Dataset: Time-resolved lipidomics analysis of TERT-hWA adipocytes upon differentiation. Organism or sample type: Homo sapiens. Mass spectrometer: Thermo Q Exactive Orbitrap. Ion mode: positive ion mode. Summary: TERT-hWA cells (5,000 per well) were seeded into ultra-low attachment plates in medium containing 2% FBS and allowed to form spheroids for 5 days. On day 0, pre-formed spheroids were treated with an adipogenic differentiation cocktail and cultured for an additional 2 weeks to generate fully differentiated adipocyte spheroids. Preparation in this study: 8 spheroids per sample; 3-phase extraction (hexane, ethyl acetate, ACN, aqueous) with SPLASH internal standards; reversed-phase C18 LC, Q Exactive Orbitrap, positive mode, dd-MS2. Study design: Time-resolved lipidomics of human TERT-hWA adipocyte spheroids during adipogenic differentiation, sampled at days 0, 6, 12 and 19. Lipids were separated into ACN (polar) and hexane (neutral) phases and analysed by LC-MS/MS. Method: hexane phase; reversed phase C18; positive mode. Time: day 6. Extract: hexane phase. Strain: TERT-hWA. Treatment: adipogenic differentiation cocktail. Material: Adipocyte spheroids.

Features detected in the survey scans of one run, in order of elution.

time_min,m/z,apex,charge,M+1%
16.16,285.2427,4.4e4,-,-
16.16,371.8850,3.7e4,-,-
16.16,263.0818,3.7e4,-,-
16.20,685.5178,1.7e5,1,40
16.20,692.6199,1.6e5,1,49
16.20,545.4577,6.6e4,-,-
16.20,820.7788,4.9e4,-,-
16.25,788.6772,2.1e5,1,52
16.25,793.6334,1.7e5,1,53
16.25,809.6069,7.8e4,-,-
16.25,938.6304,7.3e4,-,-
16.25,684.6150,6.1e4,-,-
16.25,567.8926,4.2e4,-,-
16.25,303.2897,4.1e4,-,-
16.25,288.2172,3.9e4,-,-
16.25,326.2690,3.8e4,-,-
16.25,482.2885,3.4e4,-,-
16.29,288.1808,4.4e4,-,-
16.29,429.3195,4.0e4,-,-
16.29,308.2073,3.7e4,-,-
16.29,267.2320,3.4e4,-,-
16.29,830.8086,3.2e4,-,-
16.34,757.5753,1.7e5,1,47
16.34,765.6779,5.7e4,-,-
16.34,513.3717,4.3e4,-,-
16.38,647.5594,1.8e5,1,46
16.38,642.6042,8.4e4,1,60
16.38,334.8373,3.8e4,-,-
16.38,258.2069,3.6e4,-,-
16.43,819.6490,8.9e4,-,-
16.43,784.6457,7.4e4,-,-
16.43,885.6376,6.9e4,-,-
16.47,869.6646,1.3e5,1,58
16.47,864.7094,1.3e5,1,55
16.47,277.2163,4.4e4,-,-
16.52,674.7752,4.0e4,-,-
16.52,324.2375,3.7e4,-,-
16.56,755.6174,9.0e4,-,-
16.56,750.6622,8.8e4,-,-
16.60,255.0590,2.6e5,-,-
16.60,776.6776,6.6e4,-,-
16.60,293.1734,5.0e4,-,-
16.65,895.7364,1.2e5,1,49
16.65,820.6523,5.9e4,-,-
16.65,269.0746,4.5e4,-,-
16.65,835.6219,4.3e4,-,-
16.65,399.1786,4.2e4,-,-
16.65,295.1517,3.9e4,-,-
16.65,271.1890,3.3e4,-,-
16.69,393.2992,2.3e5,-,-
16.69,745.5754,9.0e4,-,-
16.69,385.2354,4.7e4,-,-
16.69,562.5208,4.5e4,-,-
16.69,616.5846,3.8e4,-,-
16.69,507.8598,3.8e4,-,-
16.69,278.1316,3.8e4,-,-
16.74,920.3126,1.8e5,1,78
16.74,311.1470,4.9e4,-,-
16.74,368.8717,4.0e4,-,-
16.78,737.5739,2.0e5,1,56
16.78,732.6179,1.4e5,1,54
16.78,415.2729,8.4e4,-,-
16.78,753.5471,5.9e4,-,-
16.83,441.2983,2.0e5,1,28
16.83,897.7529,1.2e5,1,68
16.83,892.7958,1.1e5,1,67
16.83,870.7246,7.0e4,-,-
16.83,391.1076,4.9e4,-,-
16.83,253.1421,4.4e4,-,-
16.83,304.3002,4.2e4,-,-
16.83,265.1423,4.1e4,-,-
16.87,845.6638,1.9e5,1,69
16.87,861.6380,8.7e4,-,-
16.87,381.3411,4.2e4,-,-
16.91,871.7352,1.4e5,1,55
16.91,268.1757,5.2e4,-,-
16.91,615.4882,4.3e4,-,-
16.91,371.8849,3.8e4,-,-
16.96,983.7327,1.6e5,-,-
16.96,814.6924,1.3e5,1,52
16.96,866.7797,1.2e5,1,57
16.96,930.6114,1.1e5,-,-
16.96,699.5965,9.9e4,-,-
16.96,721.5781,8.0e4,-,-
16.96,946.5844,7.5e4,-,-
16.96,388.2547,5.4e4,-,-
16.96,439.8723,5.0e4,-,-
17.00,996.7466,1.7e5,1,96
17.00,968.7165,1.3e5,1,82
17.00,909.6394,1.1e5,-,-
17.00,750.6357,9.1e4,-,-
17.00,999.6097,7.0e4,-,-
17.00,332.3314,5.0e4,-,-
17.00,557.4461,4.9e4,-,-
17.00,964.7858,4.4e4,-,-
17.00,257.0999,4.3e4,-,-
17.05,890.7815,9.3e4,1,67
17.05,863.6353,9.0e4,-,-
17.05,276.2173,4.3e4,-,-
17.05,319.2845,3.9e4,-,-
17.09,735.6293,1.7e5,1,47
17.09,400.2976,4.2e4,-,-
17.09,317.1940,4.2e4,-,-
17.09,432.2812,4.1e4,-,-
17.14,929.6066,1.3e5,-,-
17.14,924.6509,1.3e5,1,67
17.14,1012.6936,1.1e5,-,-
17.14,918.8111,5.5e4,-,-
17.14,479.3934,5.2e4,-,-
17.14,945.5808,5.1e4,-,-
17.14,393.2878,5.0e4,-,-
17.14,300.2169,4.5e4,-,-
17.14,460.3062,4.0e4,-,-
17.14,448.3509,4.0e4,-,-
17.18,887.6533,1.3e5,1,64
17.18,751.5631,5.3e4,-,-
17.18,672.7778,3.9e4,-,-
17.23,427.8471,6.3e4,-,-
17.23,332.9994,5.6e4,-,-
17.23,408.9177,5.4e4,-,-
17.23,434.7808,5.1e4,-,-
17.23,375.2144,4.6e4,-,-
17.23,470.2463,4.6e4,-,-
17.27,759.5907,8.2e4,-,-
17.27,352.2337,3.6e4,-,-
17.31,861.6381,6.7e4,-,-
17.31,921.7510,5.1e4,-,-
17.31,272.2224,4.6e4,-,-
17.31,332.9158,4.5e4,-,-
17.36,1003.6591,1.8e5,1,74
17.36,987.6842,9.3e4,1,66
17.36,752.6781,9.1e4,-,-
17.36,757.6341,5.9e4,-,-
17.40,276.2173,4.3e4,-,-
17.45,908.7499,1.1e5,1,73
17.45,425.2153,8.5e4,-,-
17.45,712.6459,6.4e4,-,-
17.45,295.1517,3.8e4,-,-
17.49,863.6539,1.8e5,-,-
17.49,359.2407,1.5e5,-,-
17.49,901.6469,9.1e4,-,-
17.49,335.1749,6.3e4,-,-
17.49,563.8221,5.1e4,-,-
17.49,283.2261,4.8e4,-,-
17.49,305.2453,4.2e4,-,-
17.54,995.3326,9.6e4,-,-
17.54,920.7714,8.7e4,-,-
17.54,285.2983,5.1e4,-,-
17.54,311.1470,4.8e4,-,-
17.54,429.2616,4.4e4,-,-
17.54,329.1575,3.9e4,-,-
17.54,371.8851,3.7e4,-,-
17.58,1072.7405,7.1e4,-,-
17.58,269.0746,4.3e4,-,-
17.58,422.2905,4.3e4,-,-
17.58,761.2215,4.1e4,-,-
17.63,825.6380,1.0e5,1,67
17.63,350.9874,8.5e4,-,-
17.63,269.1363,6.7e4,-,-
17.63,283.1515,5.0e4,-,-
17.63,631.8097,4.4e4,-,-
17.63,278.2693,3.7e4,-,-
17.67,867.7287,1.8e5,-,-
17.67,887.6520,1.2e5,1,59
17.67,399.1786,4.5e4,-,-
17.71,778.6933,2.3e5,1,54
17.71,864.6576,1.1e5,1,48
17.71,923.7119,8.6e4,1,68
17.71,799.6225,5.9e4,-,-
17.71,267.1207,5.0e4,-,-
17.71,514.8762,4.6e4,-,-
17.71,845.7993,3.8e4,-,-
17.71,456.2304,3.8e4,-,-
17.76,783.6484,1.9e5,1,49
17.76,918.7557,9.7e4,1,66
17.76,348.9905,8.6e4,-,-
17.76,499.9053,5.9e4,-,-
17.76,571.4353,5.5e4,-,-
17.76,820.7778,4.1e4,-,-
17.80,752.6775,1.3e5,1,58
17.80,757.6332,1.1e5,-,-
17.80,469.3297,9.0e4,-,-
17.80,349.0604,6.2e4,-,-
17.80,850.6973,5.8e4,-,-
17.80,293.1734,5.5e4,-,-
17.80,385.1540,4.3e4,-,-
17.85,985.7476,9.7e4,-,-
17.85,567.3221,8.4e4,-,-
17.89,830.7228,1.0e5,1,63
17.89,987.6841,5.9e4,-,-
17.89,391.1076,5.6e4,-,-
17.89,674.7749,4.5e4,-,-
17.89,352.9828,4.0e4,-,-
17.94,336.1290,1.2e5,-,-
17.94,835.6793,8.1e4,-,-
17.94,923.7874,6.3e4,-,-
17.94,337.2352,4.5e4,-,-
18.02,377.3266,5.3e4,-,-
18.07,253.2163,5.3e4,-,-
18.07,448.3507,5.2e4,-,-
18.07,400.2334,4.8e4,-,-
18.11,547.4723,2.0e5,-,-
18.11,860.7716,2.0e5,1,77
18.11,881.6347,1.1e5,1,72
18.11,959.6527,1.1e5,-,-
18.11,944.7656,6.3e4,-,-
18.11,300.2168,5.0e4,-,-
18.16,332.3313,5.3e4,-,-
18.16,289.1413,5.2e4,-,-
18.16,285.2424,5.1e4,-,-
18.16,413.3234,5.0e4,-,-
18.16,326.2688,4.3e4,-,-
18.20,987.6821,1.1e5,1,56
18.20,310.9132,6.1e4,-,-
18.20,263.0816,6.0e4,-,-
18.20,299.2583,5.7e4,-,-
18.20,329.2301,5.7e4,-,-
18.20,272.9414,5.2e4,-,-
18.20,257.0997,4.6e4,-,-
18.20,766.5825,4.5e4,-,-
18.20,308.2071,4.4e4,-,-
18.25,862.7850,1.7e5,1,65
18.25,792.6316,1.5e5,1,49
18.25,856.7380,1.3e5,1,71
18.25,792.7691,1.0e5,-,-
18.25,1187.9411,7.9e4,1,70
18.25,521.4569,7.3e4,-,-
18.25,402.3579,5.7e4,-,-
18.25,460.3060,4.7e4,-,-
18.25,861.6949,4.7e4,-,-
18.25,384.3472,4.7e4,-,-
18.25,420.9685,4.3e4,-,-
18.29,835.7593,9.5e4,-,-
18.34,446.8882,7.5e4,-,-
18.34,928.8328,7.0e4,-,-
18.34,777.8131,6.0e4,-,-
18.34,262.1653,5.7e4,-,-
18.34,288.1806,5.3e4,-,-
18.34,272.2223,4.7e4,-,-
18.34,488.9561,4.6e4,-,-
18.39,868.6745,5.9e4,-,-
18.39,338.2690,4.9e4,-,-
18.39,322.2227,4.3e4,-,-
18.43,604.7906,6.1e4,-,-
18.43,389.2539,5.7e4,-,-
18.43,295.2120,4.6e4,-,-
18.43,311.1469,4.4e4,-,-
18.48,740.6771,1.8e5,1,53
18.48,745.6327,1.1e5,-,-
18.48,606.7877,4.7e4,-,-
18.52,882.7546,9.7e4,1,69
18.52,923.7736,7.3e4,-,-
18.52,465.3774,5.7e4,-,-
18.52,272.2587,5.0e4,-,-
18.52,442.3030,4.8e4,-,-
18.57,554.4630,7.7e4,-,-
18.57,887.7114,6.8e4,-,-
18.57,268.1756,4.9e4,-,-
18.57,476.9049,4.6e4,-,-
18.61,752.7915,6.3e4,-,-
18.61,303.2895,4.6e4,-,-
18.66,951.7415,8.5e4,-,-
18.66,450.3582,6.2e4,-,-
18.66,400.2335,5.0e4,-,-
18.66,283.1515,5.0e4,-,-
18.66,317.3053,4.9e4,-,-
18.66,563.8222,4.7e4,-,-
18.70,987.6841,1.2e5,1,85
18.70,1003.6588,1.2e5,-,-
18.70,1010.7609,9.7e4,-,-
18.70,415.2726,7.9e4,-,-
18.70,908.7704,5.9e4,-,-
18.75,470.8125,5.9e4,-,-
18.75,588.5529,5.8e4,-,-
18.75,434.7809,4.7e4,-,-
18.79,827.6537,2.1e5,1,57
18.79,301.9006,8.9e4,-,-
18.79,278.2694,4.1e4,-,-
18.79,304.3002,4.1e4,-,-
18.83,972.8030,7.3e4,-,-
18.83,952.7443,6.2e4,-,-
18.83,311.2561,5.8e4,-,-
18.83,335.1747,5.8e4,-,-
18.83,389.2542,5.7e4,-,-
18.83,615.4881,5.5e4,-,-
18.83,536.8033,5.2e4,-,-
18.88,863.7108,2.1e5,1,59
18.88,780.7087,1.8e5,1,62
18.88,785.6637,1.3e5,1,45
18.88,946.7861,1.2e5,1,68
18.88,1156.8349,7.3e4,-,-
18.88,394.3013,5.6e4,-,-
18.88,429.3193,5.1e4,-,-
18.88,267.1206,5.0e4,-,-
18.92,959.7471,1.8e5,1,59
18.92,975.7209,1.5e5,-,-
18.92,879.6862,6.8e4,-,-
18.92,331.2231,6.3e4,-,-
18.92,391.1076,5.1e4,-,-
18.92,560.5215,5.0e4,-,-
18.97,271.1155,6.5e4,-,-
18.97,495.8343,4.8e4,-,-
19.01,770.8518,1.4e5,-,-
19.01,889.7255,1.0e5,-,-
19.01,269.1747,5.7e4,-,-
19.06,1128.8034,2.6e5,1,82
19.06,514.8763,5.4e4,-,-
19.10,892.6880,2.2e5,-,-
19.10,560.4237,1.0e5,-,-
19.15,575.5036,2.3e5,1,50
19.15,909.6683,1.5e5,-,-
19.15,1055.6714,1.2e5,-,-
19.15,987.6827,1.1e5,-,-
19.15,962.8399,8.4e4,-,-
19.15,1123.6558,5.2e4,-,-
19.15,289.1413,5.0e4,-,-
19.24,377.3263,7.8e4,-,-
19.24,271.1525,7.8e4,-,-
19.24,400.2977,7.7e4,-,-
19.24,469.3934,7.5e4,-,-
19.24,751.5619,7.2e4,-,-
19.24,338.2690,6.7e4,-,-
19.28,910.6705,1.4e5,1,50
19.28,975.8181,7.7e4,-,-
19.33,863.7903,2.6e5,-,-
19.33,884.7709,2.5e5,1,76
19.33,883.6531,2.2e5,1,65
19.33,961.6658,1.7e5,-,-
19.33,1029.6583,1.7e5,-,-
19.33,959.7912,8.4e4,-,-
19.33,945.7113,8.0e4,-,-
19.33,400.2332,5.7e4,-,-
19.33,288.2252,5.7e4,-,-
19.33,285.2982,5.4e4,-,-
19.33,258.1699,5.0e4,-,-
19.33,368.2921,4.9e4,-,-
19.37,646.4594,6.1e4,-,-
19.37,964.7809,5.5e4,-,-
19.42,700.6284,2.5e5,1,39
19.42,878.8157,2.2e5,1,59
19.42,705.5826,1.0e5,-,-
19.42,956.8655,1.0e5,-,-
19.42,521.4565,9.8e4,-,-
19.42,942.8482,5.7e4,-,-
19.42,460.3065,5.3e4,-,-
19.46,864.8009,1.5e5,-,-
19.46,723.6624,1.3e5,-,-
19.46,610.6256,5.6e4,-,-
19.46,355.2815,5.4e4,-,-
19.51,777.8131,5.2e4,-,-
19.51,400.2978,4.9e4,-,-
19.56,915.7425,8.4e4,-,-
19.56,976.8261,7.4e4,-,-
19.56,408.9170,5.9e4,-,-
19.56,389.2542,5.8e4,-,-
19.56,263.0816,5.4e4,-,-
19.56,268.1756,5.2e4,-,-
19.60,910.7859,1.8e5,1,68
19.60,974.8142,1.2e5,-,-
19.60,969.7331,9.6e4,1,72
19.60,1128.8028,8.3e4,1,93
19.60,262.1652,6.5e4,-,-
19.60,541.4509,4.7e4,-,-
19.64,443.3347,7.7e4,-,-
19.64,299.1469,7.5e4,-,-
19.64,604.7905,5.1e4,-,-
19.69,504.3624,6.2e4,-,-
19.69,448.3509,5.1e4,-,-
19.74,943.7165,1.7e5,1,81
19.74,372.1363,6.7e4,-,-
19.74,818.7805,6.2e4,-,-
19.74,290.2845,6.0e4,-,-
19.74,402.8249,5.9e4,-,-
19.74,362.7595,5.1e4,-,-
19.78,348.9904,7.2e4,-,-
19.78,276.8787,6.6e4,-,-
19.83,731.5986,1.1e5,-,-
19.83,350.9874,7.6e4,-,-
19.87,891.7423,2.4e5,1,62
19.87,553.4603,1.6e5,1,42
19.87,828.8103,1.0e5,-,-
19.87,907.7169,7.7e4,-,-
19.87,787.6795,7.1e4,-,-
19.87,265.1801,6.6e4,-,-
19.87,427.8470,5.9e4,-,-
19.87,1186.8826,5.8e4,-,-
19.87,271.1154,5.5e4,-,-
19.91,971.7478,2.1e5,1,66
19.91,351.0996,1.3e5,-,-
19.91,481.2849,7.8e4,-,-
19.91,978.8426,7.8e4,-,-
19.91,267.1578,7.4e4,-,-
19.91,917.7021,7.2e4,-,-
19.91,251.1275,6.4e4,-,-
19.91,272.9413,6.3e4,-,-
19.91,686.4403,6.0e4,-,-
19.91,429.3191,5.7e4,-,-
19.91,488.9561,4.7e4,-,-
19.96,384.2080,7.3e4,-,-
19.96,269.1364,6.6e4,-,-
